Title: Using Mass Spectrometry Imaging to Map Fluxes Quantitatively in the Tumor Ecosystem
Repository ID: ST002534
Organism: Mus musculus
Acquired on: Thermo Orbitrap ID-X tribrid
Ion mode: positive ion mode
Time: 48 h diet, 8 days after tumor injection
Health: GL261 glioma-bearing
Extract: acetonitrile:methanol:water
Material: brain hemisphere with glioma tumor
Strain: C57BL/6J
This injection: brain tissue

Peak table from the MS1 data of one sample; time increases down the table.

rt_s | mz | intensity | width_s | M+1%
854 | 131.118 | 7.0e3 | 24 | -
854 | 116.002 | 5.7e3 | 20 | -
854 | 72.081 | 5.6e3 | 16 | -
854 | 132.102 | 5.2e3 | 10 | -
854 | 116.071 | 5.0e3 | 26 | -
854 | 113.107 | 4.4e3 | 22 | -
854 | 86.096 | 3.9e3 | 14 | -
854 | 105.055 | 3.4e3 | 18 | -
854 | 172.116 | 2.9e3 | 52 | -
854 | 114.055 | 2.7e3 | 16 | -
858 | 120.024 | 5.5e3 | 24 | -
858 | 74.060 | 3.9e3 | 20 | -
858 | 280.121 | 3.8e3 | 42 | -
860 | 193.998 | 4.5e4 | 134 | -
860 | 179.061 | 1.4e4 | 84 | -
860 | 190.107 | 7.1e3 | 38 | -
860 | 84.044 | 7.0e3 | 22 | -
860 | 161.050 | 6.4e3 | 28 | -
860 | 163.133 | 5.6e3 | 8 | -
860 | 141.051 | 4.6e3 | 18 | -
860 | 113.071 | 4.4e3 | 14 | -
860 | 88.076 | 4.2e3 | 14 | -
860 | 147.113 | 3.5e3 | 14 | -
860 | 173.081 | 3.5e3 | 24 | -
860 | 69.033 | 2.8e3 | 22 | -
862 | 98.984 | 2.8e4 | 44 | -
862 | 393.920 | 7.0e3 | 126 | -
862 | 143.040 | 4.7e3 | 22 | -
862 | 137.050 | 3.4e3 | 18 | -
862 | 97.991 | 3.1e3 | 24 | -
862 | 151.096 | 2.9e3 | 22 | -
864 | 98.983 | 7.8e3 | 122 | -
864 | 236.934 | 4.1e3 | 32 | -
864 | 130.050 | 3.7e3 | 32 | -
864 | 374.909 | 3.5e3 | 30 | -
864 | 126.055 | 3.1e3 | 18 | -
864 | 199.987 | 3.0e3 | 54 | -
866 | 132.102 | 4.7e3 | 14 | -
866 | 110.060 | 3.2e3 | 14 | -
870 | 212.092 | 4.7e4 | 12 | -
870 | 158.959 | 1.8e4 | 10 | -
870 | 123.040 | 2.9e3 | 44 | -
870 | 105.055 | 2.7e3 | 12 | -
872 | 132.102 | 3.8e3 | 8 | -
872 | 105.070 | 3.2e3 | 44 | -
874 | 144.982 | 4.7e4 | 30 | -
874 | 102.055 | 5.6e3 | 30 | -
874 | 111.055 | 5.0e3 | 16 | -
874 | 163.133 | 4.6e3 | 18 | -
874 | 126.055 | 3.5e3 | 12 | -
874 | 159.113 | 3.2e3 | 30 | -
874 | 337.944 | 2.7e3 | 28 | -
876 | 352.928 | 1.6e4 | 44 | -
876 | 144.980 | 8.6e3 | 16 | -
876 | 236.934 | 4.7e3 | 24 | -
876 | 91.054 | 3.3e3 | 16 | -
878 | 277.972 | 6.7e3 | 16 | -
878 | 116.071 | 4.9e3 | 24 | -
878 | 113.107 | 3.8e3 | 16 | -
880 | 98.984 | 3.2e4 | 87 | -
880 | 120.024 | 5.9e3 | 26 | -
880 | 95.060 | 5.8e3 | 24 | -
880 | 89.060 | 5.8e3 | 56 | -
880 | 72.081 | 5.0e3 | 18 | -
880 | 113.071 | 4.9e3 | 20 | -
880 | 125.071 | 4.5e3 | 18 | -
880 | 134.012 | 4.1e3 | 44 | -
880 | 96.044 | 3.3e3 | 22 | -
880 | 794.754 | 3.2e3 | 73 | -
880 | 114.055 | 3.1e3 | 44 | -
880 | 136.076 | 2.8e3 | 62 | -
882 | 112.051 | 7.0e3 | 26 | -
882 | 157.028 | 6.4e3 | 34 | -
882 | 152.082 | 5.0e3 | 40 | -
882 | 111.055 | 4.7e3 | 12 | -
882 | 144.066 | 4.4e3 | 18 | -
884 | 173.477 | 8.5e3 | 32 | -
884 | 275.988 | 7.5e3 | 128 | -
884 | 137.050 | 4.0e3 | 10 | -
884 | 143.040 | 3.8e3 | 28 | -
884 | 198.001 | 3.0e3 | 60 | -
886 | 127.087 | 2.9e3 | 52 | -
886 | 86.096 | 2.7e3 | 12 | -
888 | 131.118 | 7.4e3 | 30 | -
888 | 128.954 | 6.6e3 | 30 | -
888 | 97.991 | 3.5e3 | 22 | -
890 | 136.062 | 2.0e4 | 88 | -
890 | 139.123 | 4.5e3 | 18 | -
890 | 123.080 | 4.4e3 | 28 | -
890 | 74.060 | 3.3e3 | 24 | -
890 | 128.082 | 3.1e3 | 28 | -
890 | 105.055 | 2.8e3 | 20 | -
892 | 74.096 | 7.4e4 | 46 | 4
892 | 84.044 | 9.0e3 | 42 | -
892 | 113.071 | 5.8e3 | 18 | -
892 | 99.055 | 5.7e3 | 36 | -
892 | 116.002 | 5.1e3 | 42 | -
892 | 170.118 | 3.8e3 | 20 | -
892 | 116.143 | 3.5e3 | 32 | -
892 | 109.076 | 3.5e3 | 24 | -
892 | 130.966 | 3.3e3 | 46 | -
892 | 91.054 | 3.2e3 | 34 | -
892 | 123.100 | 3.0e3 | 42 | -
892 | 98.060 | 2.9e3 | 24 | -
892 | 638.777 | 2.6e3 | 40 | -
894 | 212.092 | 5.4e4 | 22 | 10
894 | 74.096 | 2.4e4 | 28 | 11
894 | 352.928 | 1.7e4 | 36 | -
894 | 112.051 | 8.4e3 | 28 | -
894 | 220.932 | 5.8e3 | 26 | -
894 | 277.972 | 5.5e3 | 24 | -
894 | 299.004 | 2.9e3 | 68 | -
896 | 376.893 | 1.8e4 | 126 | -
896 | 158.154 | 7.2e3 | 12 | -
896 | 120.024 | 6.3e3 | 22 | -
896 | 72.081 | 5.4e3 | 16 | -
896 | 141.051 | 5.3e3 | 40 | -
896 | 74.060 | 5.2e3 | 8 | -
896 | 80.049 | 5.1e3 | 18 | -
896 | 152.071 | 4.6e3 | 32 | -
896 | 110.060 | 4.3e3 | 20 | -
896 | 144.066 | 4.1e3 | 18 | -
896 | 96.044 | 3.9e3 | 16 | -
896 | 123.040 | 3.6e3 | 22 | -
896 | 90.055 | 3.1e3 | 51 | -
898 | 114.091 | 8.8e3 | 76 | -
898 | 103.956 | 5.9e3 | 16 | -
898 | 152.082 | 5.8e3 | 22 | -
898 | 102.055 | 5.3e3 | 22 | -
898 | 123.080 | 5.0e3 | 14 | -
898 | 113.107 | 5.0e3 | 28 | -
898 | 130.050 | 4.6e3 | 20 | -
898 | 137.050 | 3.6e3 | 20 | -
898 | 110.071 | 3.3e3 | 14 | -
898 | 142.086 | 2.7e3 | 71 | -
900 | 131.118 | 7.8e3 | 12 | -
900 | 95.060 | 7.0e3 | 10 | -
900 | 157.028 | 6.2e3 | 14 | -
900 | 125.071 | 5.0e3 | 20 | -
900 | 147.113 | 4.4e3 | 16 | -
900 | 126.055 | 4.2e3 | 26 | -
902 | 163.133 | 5.8e3 | 44 | -
902 | 132.102 | 5.1e3 | 44 | -
902 | 103.075 | 4.4e3 | 12 | -
902 | 151.061 | 4.2e3 | 98 | -
902 | 105.055 | 4.1e3 | 18 | -
902 | 202.924 | 3.9e3 | 8 | -
902 | 618.803 | 3.1e3 | 16 | -
902 | 118.086 | 3.0e3 | 40 | -
902 | 97.076 | 2.9e3 | 24 | -
904 | 88.076 | 6.1e3 | 42 | -
904 | 111.055 | 4.5e3 | 8 | -
904 | 151.096 | 3.3e3 | 36 | -
904 | 152.057 | 2.8e3 | 36 | -
904 | 128.082 | 2.7e3 | 14 | -
906 | 212.092 | 5.3e4 | 14 | 9
906 | 146.978 | 9.1e3 | 20 | -
906 | 213.073 | 5.1e3 | 84 | -
906 | 220.932 | 4.9e3 | 12 | -
906 | 148.060 | 3.0e3 | 70 | -
906 | 154.086 | 2.8e3 | 83 | -
908 | 84.044 | 6.2e3 | 14 | -
908 | 130.966 | 6.1e3 | 28 | -
908 | 113.071 | 5.6e3 | 10 | -
908 | 170.117 | 4.1e3 | 20 | -
910 | 191.091 | 5.8e3 | 24 | -
910 | 202.924 | 4.9e3 | 16 | -
910 | 139.123 | 4.6e3 | 22 | -
910 | 103.075 | 4.1e3 | 12 | -
910 | 147.113 | 3.9e3 | 16 | -
910 | 171.149 | 3.8e3 | 76 | -
910 | 116.143 | 3.3e3 | 26 | -
910 | 137.050 | 2.8e3 | 16 | -
912 | 158.154 | 5.9e3 | 10 | -
912 | 80.049 | 5.6e3 | 14 | -
912 | 157.028 | 5.6e3 | 12 | -
912 | 123.080 | 5.1e3 | 8 | -
912 | 72.081 | 4.9e3 | 8 | -
912 | 86.096 | 4.0e3 | 16 | -
912 | 75.100 | 3.6e3 | 30 | -
912 | 125.107 | 3.3e3 | 48 | -
914 | 103.956 | 6.3e3 | 18 | -
914 | 188.070 | 5.1e3 | 30 | -
914 | 199.180 | 4.7e3 | 46 | -
914 | 170.118 | 4.6e3 | 38 | -
914 | 154.123 | 3.8e3 | 62 | -
914 | 120.024 | 3.8e3 | 18 | -
914 | 105.055 | 3.1e3 | 16 | -
914 | 146.081 | 3.0e3 | 32 | -
916 | 220.932 | 5.9e3 | 16 | -
916 | 152.071 | 4.6e3 | 24 | -
916 | 132.077 | 2.6e3 | 30 | -
918 | 123.055 | 3.7e4 | 125 | -
918 | 178.975 | 1.3e4 | 122 | -
918 | 95.060 | 8.1e3 | 18 | -
918 | 139.123 | 5.9e3 | 10 | -
918 | 128.953 | 5.5e3 | 30 | -
918 | 116.071 | 5.0e3 | 10 | -
918 | 173.081 | 4.3e3 | 48 | -
918 | 206.154 | 4.2e3 | 38 | -
